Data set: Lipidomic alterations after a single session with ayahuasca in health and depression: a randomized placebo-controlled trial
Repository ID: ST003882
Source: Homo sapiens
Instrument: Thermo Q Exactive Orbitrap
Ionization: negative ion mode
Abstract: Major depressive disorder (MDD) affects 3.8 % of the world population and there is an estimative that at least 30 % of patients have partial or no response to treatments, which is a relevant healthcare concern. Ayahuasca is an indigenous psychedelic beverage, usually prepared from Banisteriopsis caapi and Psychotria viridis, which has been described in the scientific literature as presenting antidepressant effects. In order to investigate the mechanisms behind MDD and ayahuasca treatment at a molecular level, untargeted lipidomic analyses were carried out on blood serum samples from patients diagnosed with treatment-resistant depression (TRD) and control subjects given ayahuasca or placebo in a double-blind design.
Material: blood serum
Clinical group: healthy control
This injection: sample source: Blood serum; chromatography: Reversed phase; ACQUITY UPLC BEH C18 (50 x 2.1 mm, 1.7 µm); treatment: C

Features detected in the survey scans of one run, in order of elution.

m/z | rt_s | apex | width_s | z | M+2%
599.215 | 487 | 1.1e5 | 23 | - | -
333.155 | 487 | 1.1e5 | 10 | - | -
471.263 | 487 | 9.7e4 | 7 | - | -
301.129 | 487 | 9.0e4 | 10 | - | -
685.600 | 488 | 1.4e5 | 15 | - | -
141.024 | 488 | 1.4e5 | 164 | - | -
681.579 | 488 | 1.3e5 | 13 | - | -
113.061 | 488 | 1.2e5 | 19 | - | -
168.030 | 488 | 1.0e5 | 13 | - | -
407.187 | 488 | 9.8e4 | 6 | - | -
365.032 | 488 | 9.0e4 | 10 | - | -
141.011 | 488 | 3.3e5 | 41 | - | -
276.943 | 488 | 1.4e5 | 33 | - | -
301.166 | 488 | 1.1e5 | 30 | - | -
259.119 | 488 | 1.1e5 | 32 | - | -
843.591 | 489 | 2.6e5 | 50 | - | -
141.092 | 489 | 1.3e5 | 22 | - | -
442.979 | 489 | 1.2e5 | 4 | - | -
475.254 | 489 | 9.1e4 | 5 | - | -
245.997 | 490 | 1.3e5 | 7 | - | -
178.095 | 490 | 1.3e5 | 39 | - | -
275.026 | 490 | 1.3e5 | 15 | - | -
192.139 | 490 | 1.1e5 | 10 | - | -
522.239 | 491 | 2.2e5 | 46 | - | -
112.002 | 491 | 1.3e5 | 35 | - | -
390.914 | 491 | 1.3e5 | 7 | - | -
405.213 | 491 | 1.1e5 | 7 | - | -
592.321 | 491 | 1.0e5 | 7 | - | -
347.171 | 491 | 9.1e4 | 5 | - | -
539.467 | 491 | 1.1e5 | 3 | - | -
188.035 | 491 | 9.8e4 | 9 | - | -
298.247 | 491 | 9.0e4 | 4 | - | -
548.258 | 492 | 3.5e5 | 34 | 1 | -
446.260 | 492 | 1.4e5 | 13 | - | -
171.020 | 492 | 1.3e5 | 39 | - | -
361.187 | 492 | 1.2e5 | 5 | - | -
621.262 | 492 | 1.1e5 | 13 | - | -
201.077 | 492 | 9.4e4 | 12 | - | -
316.924 | 492 | 8.0e4 | 8 | - | -
331.176 | 493 | 1.4e5 | 21 | - | -
127.076 | 493 | 1.3e5 | 5 | - | -
844.606 | 494 | 3.4e5 | 50 | 1 | -
465.583 | 494 | 2.6e5 | 7 | - | -
775.614 | 494 | 2.5e5 | 4 | - | -
487.210 | 494 | 1.5e5 | 17 | - | -
509.350 | 494 | 1.0e5 | 4 | - | -
169.017 | 494 | 1.0e5 | 6 | - | -
332.884 | 494 | 7.6e4 | 5 | - | -
315.145 | 494 | 1.8e5 | 33 | - | -
248.080 | 494 | 1.7e5 | 38 | - | -
139.007 | 494 | 1.5e5 | 20 | - | -
588.307 | 494 | 1.5e5 | 17 | - | -
227.129 | 494 | 1.4e5 | 18 | - | -
625.237 | 494 | 1.3e5 | 5 | - | -
285.207 | 494 | 1.2e5 | 9 | - | -
134.865 | 494 | 1.1e5 | 12 | - | -
641.261 | 494 | 1.1e5 | 7 | - | -
352.949 | 494 | 1.1e5 | 8 | - | -
216.988 | 494 | 1.1e5 | 9 | - | -
517.280 | 495 | 1.9e5 | 5 | - | -
833.519 | 495 | 1.8e5 | 4 | - | -
789.612 | 495 | 1.5e5 | 24 | - | -
459.261 | 495 | 1.4e5 | 7 | - | -
229.144 | 495 | 1.2e5 | 12 | - | -
217.108 | 495 | 1.1e5 | 15 | - | -
112.982 | 495 | 1.1e5 | 7 | - | -
375.203 | 495 | 9.1e4 | 7 | - | -
842.592 | 496 | 4.3e5 | 35 | - | -
465.430 | 496 | 3.8e5 | 25 | - | -
597.218 | 496 | 2.3e5 | 45 | 1 | -
816.575 | 496 | 1.8e5 | 23 | - | -
257.140 | 496 | 1.7e5 | 5 | - | -
529.269 | 496 | 1.4e5 | 7 | - | -
225.113 | 496 | 1.2e5 | 6 | - | -
360.977 | 496 | 1.0e5 | 13 | - | -
697.326 | 496 | 9.6e4 | 5 | - | -
163.040 | 496 | 9.3e4 | 4 | - | -
137.027 | 497 | 3.8e5 | 11 | - | -
141.012 | 497 | 2.3e5 | 12 | - | -
141.053 | 497 | 1.7e5 | 73 | - | -
329.160 | 497 | 1.3e5 | 30 | - | -
671.294 | 497 | 1.2e5 | 7 | - | -
187.134 | 497 | 1.0e5 | 9 | - | -
687.572 | 497 | 2.3e5 | 50 | - | -
341.196 | 497 | 1.5e5 | 16 | - | -
463.328 | 497 | 1.5e5 | 12 | - | -
389.182 | 497 | 1.4e5 | 5 | - | -
141.024 | 497 | 1.3e5 | 7 | - | -
543.321 | 497 | 1.3e5 | 7 | - | -
551.342 | 497 | 1.1e5 | 5 | - | -
371.208 | 497 | 1.1e5 | 7 | - | -
521.277 | 498 | 3.4e5 | 13 | - | -
358.946 | 498 | 1.6e5 | 23 | - | -
396.983 | 498 | 1.5e5 | 13 | - | -
168.020 | 498 | 1.3e5 | 4 | - | -
413.220 | 498 | 1.3e5 | 7 | - | -
479.306 | 498 | 1.2e5 | 7 | - | -
633.494 | 498 | 1.2e5 | 10 | - | -
299.150 | 499 | 2.2e5 | 20 | - | -
267.233 | 499 | 2.0e5 | 39 | - | -
855.591 | 499 | 1.8e5 | 9 | - | -
357.192 | 499 | 1.7e5 | 26 | - | -
418.913 | 499 | 1.7e5 | 10 | - | -
227.165 | 499 | 1.7e5 | 24 | - | -
445.268 | 499 | 1.9e5 | 4 | - | -
157.050 | 499 | 1.7e5 | 18 | - | -
361.186 | 499 | 1.3e5 | 6 | - | -
216.004 | 499 | 1.2e5 | 9 | - | -
249.150 | 499 | 1.0e5 | 6 | - | -
691.561 | 500 | 2.2e5 | 12 | - | -
302.999 | 500 | 1.4e5 | 17 | - | -
363.042 | 500 | 1.1e5 | 6 | - | -
345.228 | 500 | 9.3e4 | 6 | - | -
242.221 | 501 | 3.1e5 | 34 | - | -
495.317 | 501 | 2.1e5 | 15 | - | -
183.033 | 501 | 1.4e5 | 18 | - | -
271.192 | 501 | 1.3e5 | 7 | - | -
442.979 | 501 | 1.2e5 | 7 | - | -
466.433 | 501 | 1.1e5 | 9 | - | -
253.217 | 502 | 2.2e5 | 51 | - | -
586.334 | 502 | 1.7e5 | 9 | - | -
131.071 | 502 | 1.1e5 | 21 | - | -
393.171 | 502 | 9.9e4 | 4 | - | -
405.213 | 502 | 9.3e4 | 6 | - | -
215.010 | 502 | 1.6e5 | 13 | - | -
255.124 | 502 | 1.5e5 | 6 | - | -
537.487 | 503 | 1.5e5 | 15 | - | -
259.155 | 503 | 1.4e5 | 31 | - | -
209.004 | 503 | 1.4e5 | 21 | - | -
346.878 | 503 | 8.9e4 | 6 | - | -
202.029 | 504 | 2.7e5 | 21 | - | -
485.214 | 504 | 1.2e5 | 5 | - | -
113.061 | 504 | 1.1e5 | 5 | - | -
487.210 | 504 | 1.1e5 | 7 | - | -
168.030 | 504 | 9.8e4 | 4 | - | -
317.197 | 504 | 9.3e4 | 7 | - | -
448.292 | 505 | 1.8e5 | 8 | - | -
441.018 | 505 | 1.8e5 | 28 | - | -
375.894 | 505 | 1.2e5 | 5 | - | -
168.019 | 505 | 1.1e5 | 7 | - | -
182.988 | 505 | 1.0e5 | 9 | - | -
225.113 | 505 | 9.7e4 | 10 | - | -
203.029 | 505 | 2.0e5 | 13 | - | -
351.221 | 505 | 2.0e5 | 45 | - | -
239.129 | 505 | 1.7e5 | 18 | - | -
256.946 | 505 | 1.2e5 | 12 | - | -
841.578 | 506 | 1.9e5 | 25 | - | -
592.321 | 506 | 1.9e5 | 9 | - | -
437.025 | 506 | 1.5e5 | 4 | - | -
100.934 | 506 | 1.5e5 | 6 | - | -
446.260 | 506 | 1.5e5 | 9 | - | -
285.207 | 506 | 1.4e5 | 10 | - | -
479.225 | 507 | 3.3e5 | 6 | - | -
793.568 | 507 | 2.2e5 | 15 | - | -
408.286 | 507 | 2.0e5 | 22 | - | -
415.233 | 507 | 1.9e5 | 12 | - | -
201.077 | 507 | 1.5e5 | 28 | - | -
633.495 | 507 | 1.5e5 | 9 | - | -
271.228 | 507 | 1.3e5 | 18 | - | -
213.016 | 507 | 1.2e5 | 8 | - | -
137.027 | 507 | 3.6e5 | 10 | - | -
465.569 | 507 | 3.5e5 | 4 | - | -
503.214 | 507 | 2.7e5 | 6 | - | -
506.243 | 507 | 2.7e5 | 7 | - | -
641.261 | 507 | 2.1e5 | 12 | - | -
285.026 | 507 | 2.1e5 | 17 | - | -
466.265 | 507 | 1.9e5 | 17 | - | -
465.234 | 507 | 1.8e5 | 6 | - | -
586.333 | 507 | 1.7e5 | 3 | - | -
390.915 | 507 | 1.5e5 | 4 | - | -
495.442 | 507 | 1.3e5 | 4 | - | -
271.155 | 507 | 1.1e5 | 7 | - | -
173.118 | 507 | 1.1e5 | 12 | - | -
465.033 | 508 | 3.5e5 | 12 | - | -
547.296 | 508 | 3.2e5 | 15 | - | -
298.156 | 508 | 1.9e5 | 15 | - | -
481.222 | 508 | 1.9e5 | 4 | - | -
336.964 | 508 | 1.8e5 | 64 | - | -
640.266 | 508 | 1.7e5 | 7 | - | -
664.322 | 508 | 1.3e5 | 7 | - | -
840.576 | 509 | 4.3e5 | 36 | - | -
180.067 | 509 | 2.3e5 | 5 | - | -
336.910 | 509 | 2.1e5 | 17 | - | -
162.020 | 509 | 1.6e5 | 12 | - | -
565.379 | 509 | 1.2e5 | 3 | - | -
173.045 | 509 | 9.4e4 | 12 | - | -
234.158 | 510 | 2.2e5 | 7 | - | -
282.252 | 510 | 2.1e5 | 50 | - | -
431.228 | 510 | 1.8e5 | 27 | - | -
141.024 | 510 | 1.4e5 | 7 | - | -
417.341 | 510 | 2.7e5 | 75 | - | -
199.045 | 510 | 1.8e5 | 44 | - | -
525.309 | 510 | 1.8e5 | 26 | - | -
593.515 | 510 | 1.7e5 | 16 | - | -
174.992 | 510 | 1.6e5 | 31 | - | -
548.297 | 510 | 1.4e5 | 6 | - | -
241.181 | 510 | 1.3e5 | 4 | - | -
217.013 | 511 | 3.2e5 | 16 | - | -
775.613 | 511 | 2.4e5 | 6 | - | -
537.487 | 511 | 2.2e5 | 12 | - | -
411.348 | 511 | 2.0e5 | 33 | - | -
330.893 | 511 | 1.8e5 | 47 | - | -
248.080 | 511 | 1.8e5 | 9 | - | -
197.963 | 511 | 1.8e5 | 7 | - | -
396.983 | 511 | 1.6e5 | 6 | - | -
141.092 | 511 | 1.5e5 | 10 | - | -
127.076 | 511 | 1.0e5 | 11 | - | -
647.511 | 512 | 1.9e5 | 12 | - | -
203.029 | 512 | 1.9e5 | 8 | - | -
418.914 | 512 | 1.7e5 | 7 | - | -
257.240 | 512 | 1.6e5 | 49 | - | -
376.296 | 512 | 1.5e5 | 6 | - | -
366.270 | 512 | 1.5e5 | 14 | - | -
126.987 | 512 | 1.3e5 | 6 | - | -
359.208 | 512 | 1.2e5 | 6 | - | -
301.129 | 512 | 1.1e5 | 6 | - | -
252.978 | 512 | 1.0e5 | 4 | - | -
257.103 | 512 | 1.8e5 | 18 | - | -
200.174 | 513 | 1.9e5 | 10 | - | -
525.329 | 513 | 1.7e5 | 10 | - | -
227.165 | 513 | 1.5e5 | 12 | - | -
588.307 | 513 | 1.1e5 | 6 | - | -
217.014 | 514 | 3.3e5 | 9 | - | -
448.996 | 514 | 1.7e5 | 5 | - | -
182.988 | 514 | 1.2e5 | 8 | - | -
331.140 | 515 | 2.0e5 | 7 | - | -
640.265 | 515 | 1.9e5 | 5 | - | -
407.294 | 515 | 1.9e5 | 7 | - | -
217.108 | 515 | 1.5e5 | 14 | - | -
447.335 | 515 | 1.4e5 | 4 | - | -
510.353 | 515 | 1.3e5 | 7 | - | -
171.020 | 515 | 1.0e5 | 7 | - | -
285.270 | 515 | 2.8e5 | 5 | - | -
187.098 | 515 | 2.3e5 | 35 | - | -
259.155 | 515 | 1.7e5 | 15 | - | -
319.034 | 515 | 1.7e5 | 10 | - | -
476.986 | 515 | 1.6e5 | 10 | - | -
127.040 | 515 | 1.4e5 | 15 | - | -
343.176 | 515 | 1.3e5 | 9 | - | -
229.145 | 515 | 1.0e5 | 7 | - | -
387.203 | 516 | 1.6e5 | 47 | - | -
183.033 | 516 | 1.2e5 | 3 | - | -
931.567 | 516 | 1.1e5 | 9 | - | -
245.997 | 516 | 1.1e5 | 5 | - | -
423.384 | 517 | 2.9e5 | 36 | - | -
211.134 | 517 | 2.1e5 | 109 | - | -
291.008 | 517 | 1.7e5 | 12 | - | -
300.263 | 517 | 1.5e5 | 19 | - | -
180.067 | 517 | 1.4e5 | 7 | - | -
137.027 | 518 | 4.0e5 | 9 | - | -
396.931 | 518 | 3.2e5 | 54 | - | -
234.158 | 518 | 1.7e5 | 4 | - | -
433.316 | 518 | 1.7e5 | 18 | - | -
140.972 | 518 | 1.7e5 | 49 | - | -
215.129 | 518 | 1.6e5 | 22 | - | -
159.975 | 518 | 1.5e5 | 8 | - | -
141.062 | 518 | 1.3e5 | 9 | - | -
200.945 | 518 | 1.0e5 | 9 | - | -
116.080 | 518 | 9.3e4 | 5 | - | -
253.144 | 518 | 9.1e4 | 5 | - | -
337.236 | 518 | 4.2e5 | 36 | - | -
509.358 | 518 | 3.0e5 | 12 | - | -
387.026 | 518 | 3.0e5 | 30 | - | -
304.964 | 518 | 2.7e5 | 23 | - | -
693.301 | 518 | 2.6e5 | 13 | - | -
466.042 | 518 | 1.8e5 | 42 | - | -
913.556 | 518 | 1.8e5 | 11 | - | -
239.129 | 518 | 1.6e5 | 6 | - | -
529.269 | 518 | 1.6e5 | 10 | - | -
357.192 | 518 | 1.5e5 | 15 | - | -
361.187 | 518 | 1.5e5 | 4 | - | -
264.946 | 518 | 1.2e5 | 8 | - | -
466.576 | 519 | 1.8e5 | 26 | - | -
141.024 | 519 | 1.4e5 | 4 | - | -
485.214 | 519 | 1.4e5 | 9 | - | -
371.170 | 519 | 1.2e5 | 7 | - | -
465.361 | 520 | 3.9e5 | 60 | - | -
548.314 | 520 | 3.1e5 | 53 | - | -
621.208 | 520 | 2.5e5 | 60 | - | -
359.171 | 520 | 2.2e5 | 43 | - | -
625.286 | 520 | 1.9e5 | 23 | - | -
345.155 | 520 | 1.9e5 | 22 | - | -
224.993 | 520 | 1.7e5 | 37 | - | -
318.995 | 520 | 1.6e5 | 34 | - | -
271.119 | 520 | 1.6e5 | 47 | - | -
479.306 | 520 | 1.5e5 | 14 | - | -
202.997 | 520 | 9.0e4 | 11 | - | -
421.309 | 520 | 2.7e5 | 4 | - | -
466.265 | 520 | 2.5e5 | 20 | - | -
660.554 | 520 | 1.9e5 | 20 | - | -
153.092 | 520 | 1.7e5 | 6 | - | -
393.267 | 520 | 1.6e5 | 16 | - | -
269.013 | 520 | 1.3e5 | 7 | - | -
642.263 | 520 | 1.3e5 | 4 | - | -
401.182 | 520 | 1.1e5 | 7 | - | -
141.011 | 521 | 3.5e5 | 36 | - | -
694.248 | 521 | 2.2e5 | 48 | - | -
329.160 | 521 | 1.8e5 | 23 | - | -
257.103 | 521 | 1.7e5 | 10 | - | -
112.982 | 521 | 1.5e5 | 7 | - | -
351.252 | 521 | 9.5e4 | 9 | - | -
369.301 | 522 | 1.8e5 | 37 | - | -
366.270 | 522 | 1.5e5 | 7 | - | -
418.914 | 522 | 1.3e5 | 4 | - | -
545.284 | 523 | 4.3e5 | 25 | - | -
325.311 | 523 | 4.2e5 | 30 | - | -
691.560 | 523 | 3.2e5 | 23 | - | -
542.300 | 523 | 3.2e5 | 21 | - | -
168.020 | 523 | 1.9e5 | 17 | - | -
356.965 | 523 | 1.6e5 | 7 | - | -
331.176 | 523 | 1.5e5 | 11 | - | -
687.542 | 523 | 1.3e5 | 7 | - | -
358.946 | 523 | 1.6e5 | 4 | - | -
457.281 | 523 | 1.5e5 | 7 | - | -
517.301 | 523 | 1.4e5 | 9 | - | -
255.124 | 523 | 1.4e5 | 8 | - | -
411.348 | 523 | 1.2e5 | 4 | - | -
391.306 | 524 | 3.1e5 | 38 | - | -
372.304 | 524 | 3.0e5 | 6 | - | -
616.272 | 524 | 2.3e5 | 58 | - | -
209.004 | 524 | 1.7e5 | 22 | - | -
375.203 | 524 | 1.6e5 | 6 | - | -
403.196 | 524 | 1.6e5 | 17 | - | -
215.010 | 525 | 2.1e5 | 54 | - | -
224.023 | 525 | 1.7e5 | 33 | - | -
603.307 | 525 | 1.8e5 | 10 | - | -
302.999 | 525 | 1.8e5 | 22 | - | -
675.542 | 525 | 1.5e5 | 6 | - | -
245.103 | 525 | 1.5e5 | 6 | - | -
141.092 | 525 | 1.4e5 | 7 | - | -
116.929 | 525 | 1.2e5 | 5 | - | -
156.005 | 525 | 1.1e5 | 9 | - | -
407.265 | 526 | 2.9e5 | 41 | - | -
621.262 | 526 | 2.1e5 | 20 | - | -
301.165 | 526 | 1.7e5 | 12 | - | -
437.025 | 526 | 1.7e5 | 19 | - | -
519.350 | 526 | 1.5e5 | 6 | - | -
163.040 | 526 | 1.1e5 | 9 | - | -
531.285 | 527 | 4.4e5 | 60 | - | -
495.337 | 527 | 4.3e5 | 51 | - | -
480.325 | 527 | 4.2e5 | 77 | - | -
242.176 | 527 | 2.6e5 | 14 | - | -
551.343 | 527 | 1.6e5 | 8 | - | -
487.210 | 527 | 1.6e5 | 11 | - | -
113.061 | 527 | 1.2e5 | 16 | - | -
269.212 | 528 | 2.8e5 | 4 | - | -
460.331 | 528 | 2.5e5 | 55 | - | -
913.557 | 528 | 2.4e5 | 6 | - | -
717.462 | 528 | 2.2e5 | 11 | - | -
336.910 | 528 | 2.0e5 | 22 | - | -
273.134 | 528 | 1.9e5 | 38 | - | -
194.989 | 528 | 1.7e5 | 21 | - | -
396.983 | 528 | 1.6e5 | 22 | - | -
643.356 | 528 | 1.6e5 | 11 | - | -
213.015 | 528 | 1.6e5 | 9 | - | -
571.316 | 528 | 1.6e5 | 8 | - | -
425.365 | 528 | 1.5e5 | 7 | - | -
545.015 | 528 | 1.5e5 | 7 | - | -
509.333 | 528 | 1.5e5 | 9 | - | -
173.082 | 528 | 1.4e5 | 74 | - | -
459.262 | 528 | 1.3e5 | 8 | - | -
341.197 | 528 | 1.2e5 | 12 | - | -
487.290 | 528 | 3.3e5 | 62 | - | -
318.036 | 528 | 3.0e5 | 9 | - | -
139.007 | 528 | 2.6e5 | 8 | - | -
580.339 | 528 | 2.5e5 | 7 | - | -
116.204 | 528 | 2.0e5 | 59 | - | -
270.252 | 528 | 2.0e5 | 47 | - | -
126.905 | 528 | 2.0e5 | 27 | - | -
633.494 | 528 | 1.7e5 | 3 | - | -
122.033 | 528 | 1.6e5 | 6 | - | -
116.453 | 528 | 1.6e5 | 75 | - | -
155.108 | 528 | 1.5e5 | 17 | - | -
741.296 | 528 | 1.5e5 | 7 | - | -
558.300 | 528 | 1.4e5 | 6 | - | -
371.208 | 528 | 1.1e5 | 6 | - | -
216.992 | 529 | 4.3e5 | 36 | - | -
141.011 | 529 | 3.4e5 | 11 | - | -
517.266 | 529 | 3.1e5 | 5 | - | -
525.309 | 529 | 3.1e5 | 47 | - | -
515.281 | 529 | 2.9e5 | 12 | - | -
116.328 | 529 | 2.8e5 | 65 | - | -
565.267 | 529 | 2.8e5 | 22 | - | -
853.534 | 529 | 2.5e5 | 4 | - | -
695.247 | 529 | 2.0e5 | 4 | - | -
116.579 | 529 | 1.8e5 | 66 | - | -
495.318 | 529 | 1.8e5 | 28 | - | -
300.263 | 529 | 1.5e5 | 22 | - | -
116.080 | 529 | 1.1e5 | 8 | - | -
345.192 | 529 | 1.0e5 | 8 | - | -
861.550 | 530 | 4.3e5 | 5 | 1 | -
604.252 | 530 | 3.9e5 | 33 | - | -
621.299 | 530 | 2.5e5 | 14 | - | -
647.511 | 530 | 1.9e5 | 12 | - | -
844.605 | 530 | 1.9e5 | 9 | - | -
360.017 | 530 | 1.5e5 | 4 | - | -
137.061 | 530 | 1.3e5 | 6 | - | -
359.208 | 530 | 1.3e5 | 6 | - | -
245.997 | 530 | 1.1e5 | 12 | - | -
360.977 | 531 | 2.1e5 | 22 | - | -
